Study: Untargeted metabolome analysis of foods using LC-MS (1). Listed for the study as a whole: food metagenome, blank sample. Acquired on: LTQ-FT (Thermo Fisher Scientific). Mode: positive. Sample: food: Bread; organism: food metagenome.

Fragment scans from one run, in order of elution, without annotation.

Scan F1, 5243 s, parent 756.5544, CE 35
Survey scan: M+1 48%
281.292;10
315.340;19
331.339;11
350.290;15
429.753;14
435.221;19
451.357;21
460.409;26
465.405;17
478.445;25
496.396;13
500.250;27
505.461;11
573.562;18
598.904;11
608.570;11
614.521;92
615.544;42
697.347;16
719.636;26
720.497;11
737.642;100

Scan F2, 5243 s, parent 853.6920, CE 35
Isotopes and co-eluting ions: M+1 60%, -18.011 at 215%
475.444;3
539.564;2
557.544;4
559.552;3
573.743;2
645.609;3
647.712;7
649.420;3
663.502;4
665.173;3
665.777;14
667.568;13
681.648;15
719.577;2
737.714;4
739.624;2
753.711;6
781.625;4
799.753;10
817.702;18
835.199;10
835.825;100

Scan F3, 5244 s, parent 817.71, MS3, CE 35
421.328;9
451.520;9
465.497;8
467.279;6
485.431;9
487.791;9
499.495;7
533.639;6
573.736;19
577.691;10
615.472;10
617.685;14
627.819;9
641.884;7
643.601;7
683.558;6
701.548;8
747.606;18
761.642;8
781.794;36
789.861;15
799.579;100

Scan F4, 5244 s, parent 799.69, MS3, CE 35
299.210;4
377.288;7
445.461;5
463.633;7
521.104;5
521.710;5
533.616;5
545.588;4
587.517;4
629.843;12
641.688;4
643.716;6
645.787;6
657.652;10
659.753;9
671.638;14
683.326;6
689.815;5
729.583;9
745.555;4
763.731;32
781.666;100

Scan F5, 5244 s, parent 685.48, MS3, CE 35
191.402;4
263.921;5
327.392;3
502.507;87
605.803;5
615.093;4
626.398;100

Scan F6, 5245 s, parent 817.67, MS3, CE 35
321.487;4
349.648;5
367.580;4
405.766;5
431.734;5
455.385;5
507.472;4
525.426;3
539.695;6
543.595;5
649.724;7
677.780;7
687.697;6
689.762;7
711.570;5
729.517;6
747.652;6
763.881;4
781.468;9
782.106;8
799.347;18
799.969;100

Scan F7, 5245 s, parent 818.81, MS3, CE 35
378.874;12
404.796;10
449.275;13
488.690;10
497.549;17
509.445;10
526.880;11
548.536;13
605.623;10
606.876;9
628.878;13
636.636;15
674.408;12
676.409;11
692.989;11
702.648;11
706.885;12
712.763;13
730.781;8
748.385;15
782.761;21
800.804;100

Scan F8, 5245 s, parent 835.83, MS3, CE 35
269.336;10
375.787;16
389.558;14
481.274;11
507.523;28
533.848;13
559.222;19
589.586;25
611.281;12
615.692;32
623.443;10
647.406;15
659.717;12
679.597;28
689.445;26
706.037;13
733.953;11
765.873;22
779.829;11
781.783;48
799.994;17
817.583;100

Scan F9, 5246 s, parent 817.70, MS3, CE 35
237.161;4
283.488;3
407.329;5
495.623;5
520.647;4
521.544;5
545.275;11
561.597;3
565.635;3
577.813;5
591.377;5
629.456;6
631.744;9
637.879;5
643.520;4
650.271;3
673.868;4
691.649;4
763.587;7
781.740;25
799.629;100
800.275;4

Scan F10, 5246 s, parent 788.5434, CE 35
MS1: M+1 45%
603.564;100

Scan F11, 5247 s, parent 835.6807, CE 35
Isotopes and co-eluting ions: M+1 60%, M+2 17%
389.427;7
459.384;7
543.609;13
545.444;12
555.594;11
557.563;9
559.573;10
581.477;11
595.534;10
629.734;8
651.598;11
665.671;7
667.658;9
693.717;9
723.574;11
724.685;8
781.654;17
782.737;9
799.681;46
800.813;15
817.679;100
818.690;41

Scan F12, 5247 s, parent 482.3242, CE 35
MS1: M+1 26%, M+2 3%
184.059;18
464.380;100

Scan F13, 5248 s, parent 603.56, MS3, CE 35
175.500;15
189.271;16
191.263;12
198.075;11
213.368;10
241.360;18
245.616;8
247.231;59
261.440;14
263.215;41
265.275;100
267.248;7
319.179;21
321.222;8
333.519;26
341.085;21
372.208;10
395.176;7
403.352;18
417.256;35
509.002;28
529.728;29

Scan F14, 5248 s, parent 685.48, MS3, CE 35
236.426;10
266.879;13
418.162;9
502.701;42
508.146;5
626.556;100

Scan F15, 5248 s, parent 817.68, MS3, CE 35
339.594;15
349.681;6
393.280;5
451.633;6
489.555;5
525.555;5
547.363;6
555.717;5
561.523;4
563.567;6
577.651;7
607.466;4
641.464;15
657.463;5
661.624;7
662.681;5
691.816;7
711.678;5
729.320;6
764.023;4
781.553;48
799.680;100

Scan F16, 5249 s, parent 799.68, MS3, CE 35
365.407;5
409.609;4
433.548;4
461.493;5
517.358;4
522.623;9
523.596;6
533.672;6
543.780;5
561.971;5
573.916;5
599.780;4
601.631;9
617.854;5
629.520;5
687.919;5
697.729;6
711.329;3
763.502;7
764.206;5
781.731;100
782.818;6

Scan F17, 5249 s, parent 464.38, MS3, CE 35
162.949;4
269.272;4
405.243;100

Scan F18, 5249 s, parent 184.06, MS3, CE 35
60.124;6
70.877;4
85.945;100
124.807;29
150.511;2
165.918;8

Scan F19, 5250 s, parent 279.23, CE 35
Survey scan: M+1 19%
94.940;12
109.011;9
123.058;10
136.925;15
151.136;21
161.045;7
163.096;11
165.098;16
173.068;11
177.106;13
179.021;18
181.139;14
187.203;11
191.025;14
195.046;25
205.157;7
209.154;32
219.215;9
223.100;27
237.193;9
243.242;75
261.240;100

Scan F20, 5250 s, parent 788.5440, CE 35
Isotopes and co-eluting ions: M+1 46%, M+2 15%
603.502;100

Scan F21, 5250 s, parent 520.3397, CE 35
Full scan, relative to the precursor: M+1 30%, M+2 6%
184.096;30
185.096;2
502.428;100
503.429;45

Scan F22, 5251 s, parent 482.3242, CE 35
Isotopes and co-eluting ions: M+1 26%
183.993;20
464.392;100

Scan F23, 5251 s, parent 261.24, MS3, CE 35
93.029;3
106.853;2
120.976;4
133.092;2
135.077;6
146.599;4
147.235;3
149.128;8
161.211;7
163.038;8
173.108;7
177.509;2
187.036;13
205.130;3
215.122;4
217.147;3
233.049;8
243.190;100

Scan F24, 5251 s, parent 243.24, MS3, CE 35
105.024;7
108.882;9
116.944;8
121.016;16
130.893;28
135.135;8
145.066;35
147.041;24
149.116;16
159.121;36
161.008;52
163.286;2
172.990;98
175.176;7
187.100;100
201.281;38
215.119;18
228.427;9

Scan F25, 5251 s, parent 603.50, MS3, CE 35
175.111;16
188.839;6
189.483;6
199.162;7
207.047;4
213.054;8
247.206;17
249.071;4
263.390;14
265.312;100
266.611;10
267.212;22
287.181;4
300.858;11
319.361;43
321.208;23
341.278;14
442.292;9
459.849;4
529.579;36
547.836;10
567.723;14

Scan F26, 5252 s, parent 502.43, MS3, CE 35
180.995;2
263.299;3
307.184;4
319.456;4
443.252;100
444.356;44

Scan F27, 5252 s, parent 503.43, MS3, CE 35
163.016;2
180.988;4
265.196;3
405.643;3
443.546;25
444.297;100

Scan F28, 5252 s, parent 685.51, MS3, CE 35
236.229;14
264.570;100
502.146;58
502.793;25
591.738;12
626.342;60

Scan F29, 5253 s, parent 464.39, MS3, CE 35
163.045;3
180.988;2
269.306;3
405.334;100

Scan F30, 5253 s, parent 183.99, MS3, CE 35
60.074;3
70.871;3
85.999;100
106.703;3
124.845;26
166.080;26

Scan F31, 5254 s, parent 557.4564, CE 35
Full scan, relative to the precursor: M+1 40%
279.233;4
317.360;4
369.328;4
373.425;3
387.386;4
395.401;4
401.475;5
405.328;3
415.446;8
423.381;4
429.515;3
433.426;4
437.386;4
441.426;3
451.518;5
455.442;3
459.468;3
465.354;3
473.521;5
487.507;7
521.461;73
539.426;100

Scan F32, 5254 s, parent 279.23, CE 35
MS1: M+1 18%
95.005;11
109.034;10
123.013;16
137.024;20
151.005;20
161.052;10
163.094;12
165.077;14
173.156;12
177.129;14
179.070;17
181.083;13
187.176;12
191.144;14
195.132;22
205.182;11
209.106;34
219.213;8
223.183;29
237.215;7
243.176;70
261.207;100

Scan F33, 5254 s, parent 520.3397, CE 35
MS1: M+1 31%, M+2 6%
184.002;22
502.420;100
503.510;33

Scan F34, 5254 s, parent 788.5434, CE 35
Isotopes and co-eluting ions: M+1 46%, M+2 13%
603.594;100

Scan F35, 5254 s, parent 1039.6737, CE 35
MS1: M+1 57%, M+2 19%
502.496;41
520.346;100
534.402;4
623.275;15
980.663;2

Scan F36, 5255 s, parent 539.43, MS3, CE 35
381.466;3
395.361;3
399.346;2
409.348;3
413.437;3
423.349;7
427.612;2
437.451;2
451.561;5
485.618;3
503.414;14
521.530;100

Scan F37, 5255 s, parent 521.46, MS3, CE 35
237.235;4
253.132;7
293.299;3
307.444;6
309.501;6
323.338;6
351.545;5
377.350;9
379.360;6
381.474;5
395.403;7
409.418;9
419.471;11
423.524;4
425.453;4
433.609;9
437.508;9
439.545;5
447.403;8
451.515;5
493.649;5
503.453;100

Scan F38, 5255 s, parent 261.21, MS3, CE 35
91.067;2
106.808;2
120.882;5
135.070;6
145.189;3
149.085;4
153.138;2
159.195;4
161.042;4
162.940;4
173.195;6
175.234;6
187.065;6
191.192;2
243.249;100

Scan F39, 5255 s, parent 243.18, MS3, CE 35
89.878;4
93.088;10
106.975;20
109.140;4
116.818;3
119.086;8
131.075;65
133.116;8
135.119;6
145.089;66
147.095;39
149.126;10
159.076;69
161.121;64
163.054;6
173.040;100
174.951;15
177.076;6
187.133;100
201.176;62
214.075;4
215.130;37

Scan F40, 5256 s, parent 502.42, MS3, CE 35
162.943;2
181.065;2
443.317;100
444.409;18

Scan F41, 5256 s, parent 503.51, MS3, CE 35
264.371;5
443.481;18
444.372;100

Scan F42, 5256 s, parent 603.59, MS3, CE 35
177.309;6
199.010;15
245.501;10
247.197;25
248.855;6
261.390;10
262.971;61
265.324;100
267.406;5
285.343;26
301.117;26
319.149;23
321.288;46
325.335;8
341.140;25
428.491;10
445.630;16
529.637;68
547.354;27
549.446;5
573.720;9
585.711;10

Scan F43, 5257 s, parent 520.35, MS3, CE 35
184.154;20
502.384;100

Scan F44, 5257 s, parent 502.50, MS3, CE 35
162.553;3
263.229;6
307.502;3
319.283;2
394.368;3
443.402;100

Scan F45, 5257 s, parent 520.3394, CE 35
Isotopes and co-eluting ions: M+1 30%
184.014;19
502.409;100
503.403;33

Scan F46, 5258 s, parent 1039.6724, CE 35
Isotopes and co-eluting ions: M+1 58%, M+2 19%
502.386;34
520.352;100
534.505;6
623.325;10
980.544;2

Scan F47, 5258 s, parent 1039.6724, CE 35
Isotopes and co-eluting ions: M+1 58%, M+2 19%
502.425;26
503.613;10
520.406;100
521.427;36
534.509;8
535.406;3
623.302;10
624.296;4
980.697;3

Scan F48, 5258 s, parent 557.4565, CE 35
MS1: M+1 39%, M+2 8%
279.149;4
293.338;4
365.364;3
381.379;4
395.481;3
397.341;4
405.329;7
409.441;8
413.404;3
415.469;9
423.515;6
427.449;3
433.497;5
437.458;6
451.488;10
459.482;3
473.539;5
487.555;13
501.654;4
503.534;16
521.464;89
539.472;100

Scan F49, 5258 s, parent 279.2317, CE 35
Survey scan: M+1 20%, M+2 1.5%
95.022;11
109.027;11
123.044;15
137.058;26
151.084;20
161.079;8
163.017;11
165.056;22
166.997;8
173.093;17
177.127;12
179.089;21
181.006;12
187.203;12
191.063;17
195.021;24
205.087;12
209.100;38
219.163;12
223.117;30
243.180;80
261.236;100

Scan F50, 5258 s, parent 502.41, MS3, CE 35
319.375;2
443.296;100
444.340;7

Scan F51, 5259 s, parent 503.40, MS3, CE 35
163.008;4
177.216;2
443.437;21
444.335;100

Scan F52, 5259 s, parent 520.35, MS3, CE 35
183.970;18
502.391;100

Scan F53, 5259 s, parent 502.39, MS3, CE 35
185.293;4
195.177;2
245.225;2
443.344;100

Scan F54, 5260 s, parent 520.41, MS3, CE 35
184.070;22
502.419;100

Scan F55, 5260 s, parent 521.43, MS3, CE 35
184.125;9
185.047;4
503.424;100

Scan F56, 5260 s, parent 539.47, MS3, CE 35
183.224;2
237.292;2
271.152;2
283.265;3
367.212;4
383.274;3
390.357;2
393.690;2
395.524;3
397.519;3
405.426;2
485.590;5
503.437;6
521.527;100

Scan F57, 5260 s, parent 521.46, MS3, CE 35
249.102;7
253.362;8
255.285;5
267.617;5
321.362;10
325.400;9
339.620;10
351.362;5
353.575;9
361.550;7
369.514;7
377.430;5
381.278;5
391.363;7
395.371;9
409.431;24
419.504;17
425.481;10
435.508;5
451.376;7
465.505;5
503.530;100

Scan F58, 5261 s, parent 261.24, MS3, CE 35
109.090;4
130.964;2
135.072;8
144.945;8
147.013;8
148.991;4
153.085;2
159.118;5
160.879;2
163.239;5
164.934;3
173.172;8
174.963;2
177.043;7
187.226;6
218.913;2
233.147;3
243.188;100

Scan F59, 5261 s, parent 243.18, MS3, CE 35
90.812;7
93.046;8
94.838;5
106.929;10
109.191;20
117.060;7
131.022;19
132.949;13
135.171;4
144.953;43
146.973;30
159.117;38
161.133;41
163.049;7
173.164;100
175.284;3
177.038;8
185.716;3
187.039;72
187.674;17
201.096;13
215.177;47

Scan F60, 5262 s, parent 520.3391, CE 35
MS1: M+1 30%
184.096;17
502.465;100

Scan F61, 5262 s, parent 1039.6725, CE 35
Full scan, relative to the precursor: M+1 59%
502.412;34
520.368;100
534.388;7
623.430;8
980.619;3

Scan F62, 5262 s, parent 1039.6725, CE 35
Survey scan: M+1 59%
502.376;34
503.478;7
520.345;100
521.326;28
534.406;7
535.367;2
623.277;10
624.190;3

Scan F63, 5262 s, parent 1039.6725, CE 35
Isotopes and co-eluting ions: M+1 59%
502.438;39
503.419;31
504.415;11
520.407;91
521.353;100
522.461;36
534.387;4
535.391;8
536.402;3
623.337;7
624.393;11
625.464;4
